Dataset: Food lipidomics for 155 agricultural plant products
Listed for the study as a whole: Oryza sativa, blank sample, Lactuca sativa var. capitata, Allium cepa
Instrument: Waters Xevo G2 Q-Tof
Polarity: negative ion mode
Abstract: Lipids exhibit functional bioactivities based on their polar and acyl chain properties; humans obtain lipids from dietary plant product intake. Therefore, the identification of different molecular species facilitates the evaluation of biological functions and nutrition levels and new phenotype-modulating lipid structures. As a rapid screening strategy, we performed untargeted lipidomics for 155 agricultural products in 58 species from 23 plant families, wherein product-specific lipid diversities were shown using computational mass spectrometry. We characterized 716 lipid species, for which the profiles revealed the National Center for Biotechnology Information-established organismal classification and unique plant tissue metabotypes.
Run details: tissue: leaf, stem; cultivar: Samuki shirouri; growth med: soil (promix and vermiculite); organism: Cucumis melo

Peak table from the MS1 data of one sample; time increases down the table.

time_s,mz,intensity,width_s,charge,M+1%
523,243.9046,2.2e2,2,-,-
524,124.0500,4.0e2,3,-,-
524,101.9325,3.5e2,3,-,-
524,694.4691,2.8e2,4,-,-
524,243.8960,2.7e2,2,-,-
524,693.4456,6.2e2,2,-,-
524,696.4751,2.7e2,1,-,-
525,754.4348,2.6e2,3,1,53
525,691.4420,4.4e2,3,-,-
525,938.5344,3.9e2,4,-,-
525,810.3948,1.9e2,2,-,-
525,136.0507,2.6e2,3,-,-
525,134.0345,2.4e2,4,-,-
525,122.0338,2.2e2,2,-,-
526,937.5335,5.5e2,4,-,-
526,199.8068,4.3e2,2,-,-
526,221.8413,2.0e2,2,-,-
526,121.0407,2.0e2,3,-,-
526,124.0495,3.0e2,2,-,-
526,142.8844,2.1e2,3,-,-
527,142.8786,6.8e2,3,-,-
527,692.4402,3.8e2,4,-,-
527,670.4529,5.8e2,4,-,-
527,756.4486,2.3e2,2,-,-
527,947.7933,3.3e2,1,-,-
527,144.8794,3.4e2,2,-,-
528,322.7178,2.7e2,4,-,-
528,257.8190,2.4e2,2,-,-
528,300.2082,2.1e2,3,-,-
528,255.8243,2.6e2,3,-,-
529,732.4450,3.7e2,3,-,-
529,123.0557,2.0e2,6,-,-
529,146.9636,4.7e2,2,-,-
529,673.4774,3.7e2,2,-,-
529,148.0490,3.4e2,2,-,-
529,159.9742,2.9e2,4,-,-
529,697.4814,2.2e2,3,-,-
530,257.8238,4.8e2,2,-,-
530,672.4610,3.5e2,1,-,-
530,735.4665,3.4e2,2,-,-
